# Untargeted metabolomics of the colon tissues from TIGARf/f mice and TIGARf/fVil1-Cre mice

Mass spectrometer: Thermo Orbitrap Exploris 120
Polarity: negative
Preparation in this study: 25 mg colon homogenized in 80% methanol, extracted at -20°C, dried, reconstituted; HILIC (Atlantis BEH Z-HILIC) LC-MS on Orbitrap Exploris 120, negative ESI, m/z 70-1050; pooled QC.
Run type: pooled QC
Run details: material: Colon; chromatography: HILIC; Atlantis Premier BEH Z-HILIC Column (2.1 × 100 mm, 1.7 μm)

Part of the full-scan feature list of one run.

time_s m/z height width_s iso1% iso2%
267 176.0282 1.4e7 2 - -
267 74.0248 2.1e7 2 - -
267 195.0510 1.8e7 4 7 -
267 145.0619 7.1e7 4 - -
267 179.0561 7.5e6 2 - -
267 115.0037 6.4e7 5 5 -
267 87.0087 1.1e7 1 - -
268 165.0405 1.2e7 3 - -
268 142.9986 7.7e6 7 - -
268 101.0244 5.5e6 5 - -
268 173.0092 5.5e6 4 7 11
269 74.0247 3.3e7 3 3 -
269 88.0404 5.2e6 5 - -
269 175.0248 4.5e8 5 7 1
269 115.0037 9.9e7 3 4 1
269 71.0139 1.8e7 3 3 -
269 87.0088 1.6e7 3 - -
269 245.0431 2.5e7 3 6 1
271 71.0139 9.4e6 2 - -
271 402.1642 1.6e7 4 15 2
271 87.0088 8.0e6 1 - -
271 145.0619 1.2e8 2 6 1
271 127.0513 2.6e7 3 6 -
271 128.0353 6.9e6 2 7 -
272 313.1130 2.4e7 3 11 1
272 88.0404 5.1e6 1 - -
273 141.0170 8.5e6 4 - -
273 104.0353 6.6e6 1 - -
273 88.0404 5.0e6 5 - -
274 165.0404 2.2e7 10 6 -
274 104.0353 1.4e7 1 - -
274 74.0247 7.9e6 2 - -
274 141.0170 8.3e6 1 - -
274 272.0864 6.2e6 3 10 2
275 141.0169 8.3e6 2 - -
276 231.0599 9.9e6 4 6 2
276 74.0247 1.1e7 2 - -
276 147.0301 5.2e6 1 - -
276 131.0463 8.4e6 2 - -
276 113.0357 5.4e6 4 - -
277 258.0707 6.0e6 4 - -
277 104.0353 3.2e7 5 3 1
277 195.0510 5.7e6 5 - -
277 242.0799 2.2e8 4 8 1
277 316.1167 7.1e7 4 11 2
277 573.2195 1.2e7 3 23 5
277 830.3223 6.0e6 3 33 10
278 131.0462 1.5e7 4 5 2
278 361.1375 7.7e6 5 13 -
278 113.0357 6.8e6 2 4 -
278 74.0247 1.3e7 4 - -
279 87.0087 1.6e7 2 - -
279 141.0170 5.2e6 2 - -
279 104.0353 3.4e7 1 4 -
279 129.0194 2.0e7 2 - -
279 239.0773 6.9e6 2 - -
279 99.0088 6.0e6 2 - -
280 87.0087 2.1e7 1 - -
280 180.0594 5.4e6 1 - -
280 85.0295 5.9e6 2 - -
281 87.0088 2.5e7 2 - -
281 101.0244 9.6e6 3 - -
281 99.0088 8.5e6 2 - -
281 180.0595 6.4e6 2 - -
281 71.0139 6.2e6 3 - -
281 99.0088 7.9e6 1 - -
281 74.0248 6.7e6 2 - -
282 129.0194 2.9e7 3 - -
282 101.0244 1.1e7 2 - -
282 111.0088 8.7e6 4 - -
282 87.0088 3.4e7 2 - -
282 99.0088 1.1e7 1 - -
282 165.0405 6.7e6 3 - -
283 83.0138 6.7e6 4 - -
283 308.0988 1.8e7 4 12 -
284 71.0139 8.3e6 3 - -
284 87.0087 3.8e7 1 4 1
284 147.0299 4.9e7 7 5 -
284 161.0456 2.2e7 4 8 1
284 195.0510 1.9e7 4 6 2
284 191.0197 1.8e7 8 7 -
284 101.0244 1.4e7 3 5 -
284 111.0088 1.2e7 5 5 -
284 85.0295 1.1e7 5 4 -
284 71.0139 9.9e6 1 4 -
284 89.0244 6.9e6 8 4 -
285 179.0561 2.0e8 5 7 1
285 87.0088 4.5e7 4 - -
285 129.0194 4.0e7 3 6 -
285 239.0772 2.4e7 4 8 1
285 99.0088 1.4e7 3 - -
285 83.0138 8.8e6 2 5 -
285 129.0194 3.2e7 2 - -
285 71.0139 9.0e6 2 - -
286 87.0088 2.8e7 1 - -
287 129.0194 1.2e7 3 - -
287 87.0088 1.0e7 2 - -
289 87.0088 5.7e6 1 - -
296 131.0826 6.5e6 3 5 -
298 572.0800 8.0e6 3 18 4
303 290.0340 7.7e6 28 12 5
303 214.0486 1.3e8 4 6 1
304 288.1201 9.7e6 3 12 2
307 230.9969 6.3e6 1 10 5
307 78.9590 1.0e7 2 - -
311 78.9590 1.1e7 4 - -
311 346.0552 9.9e6 3 13 -
312 306.0765 2.0e8 4 11 5
312 272.0888 1.2e7 4 11 -
312 110.9853 8.0e6 1 1 -
312 288.0660 5.9e6 4 9 5
312 267.0722 1.2e7 4 10 2
313 78.9590 2.7e7 2 - -
313 110.9853 1.0e7 2 1 -
313 102.0561 7.0e6 1 - -
313 146.0459 2.1e8 1 - -
313 87.0087 5.3e6 5 - -
314 102.0561 4.3e7 1 - -
314 318.0765 7.8e7 2 11 4
314 321.1304 5.4e6 3 18 -
314 147.0299 5.1e6 3 7 -
315 146.0459 3.4e8 1 6 -
315 128.0354 8.7e7 2 - -
315 102.0561 5.6e7 2 - -
315 315.0811 6.2e6 2 13 -
315 132.0303 7.8e7 1 - -
316 88.0404 3.7e7 2 - -
316 115.0037 1.3e7 1 - -
316 314.0188 8.6e6 7 - -
317 132.0302 1.5e8 2 - -
317 540.0537 5.0e7 3 18 4
317 662.1018 2.5e7 4 26 6
318 146.0459 3.3e8 1 - -
318 102.0561 6.7e7 3 5 -
318 146.0459 4.1e8 2 0 1
318 128.0354 1.0e8 2 6 1
318 147.0492 2.3e7 3 2 -
318 202.0788 5.6e6 8 17 -
319 315.0811 5.8e6 2 13 -
319 323.0286 2.1e7 4 10 2
319 75.0088 9.0e6 4 4 -
319 273.0381 5.2e8 3 8 2
319 88.0404 5.4e7 2 4 1
319 133.0336 8.6e6 4 - -
320 115.0037 1.8e7 4 4 -
320 547.0834 1.2e7 2 20 5
320 75.0088 7.7e6 2 5 -
320 132.0302 2.2e8 2 4 1
320 88.0404 5.4e7 2 4 1
320 114.0197 6.0e6 2 5 -
320 372.9628 5.5e6 2 11 -
320 75.0088 1.3e7 2 - -
321 132.0302 2.2e8 2 4 -
321 287.0497 7.1e6 3 10 -
321 88.0404 3.3e7 1 - -
321 224.0234 1.0e7 2 6 5
321 124.0074 6.0e6 2 - -
322 296.0082 6.6e6 5 10 4
322 88.0404 2.0e7 1 - -
323 188.0564 1.2e7 3 9 1
325 114.0197 5.5e6 2 6 1
325 174.0408 6.3e7 3 6 1
325 117.0194 1.1e7 1 - -
325 130.0510 7.0e6 3 6 1
325 114.0197 6.9e6 2 4 -
325 73.0295 5.2e6 1 - -
327 73.0295 2.5e7 2 3 -
327 188.0564 9.2e6 3 - -
328 117.0194 4.7e7 1 5 -
328 73.0295 2.3e7 4 - -
329 88.0404 6.7e6 2 - -
330 96.9696 1.7e7 2 - -
330 78.9590 1.4e7 4 - -
331 168.9908 1.9e7 5 4 -
331 171.0064 4.7e7 2 3 1
331 73.0295 2.3e7 1 4 1
331 341.0038 1.1e7 3 7 2
331 270.9317 6.7e6 3 - -
331 343.0195 1.3e7 2 6 3
332 73.0295 4.0e7 2 2 -
332 99.0088 6.6e6 2 4 -
332 96.9696 2.2e7 2 - -
332 117.0194 6.7e7 3 5 1
332 347.0392 5.1e7 3 10 2
332 229.0119 9.4e6 2 - -
332 99.0088 5.2e6 1 - -
333 606.0742 1.2e8 2 20 5
333 96.9696 2.3e7 2 - -
333 152.0023 9.5e6 2 3 6
333 124.0074 9.2e6 2 3 4
333 195.9921 8.8e6 2 5 5
333 338.9882 8.7e6 2 7 2
333 399.0095 5.3e6 2 9 -
333 135.0299 3.4e7 1 - -
334 129.0194 6.4e6 2 - -
334 207.0146 1.3e7 3 8 2
335 300.0490 7.0e6 6 9 2
335 75.0088 6.3e6 2 - -
335 131.0350 8.0e6 2 6 -
336 423.0219 1.3e8 4 13 4
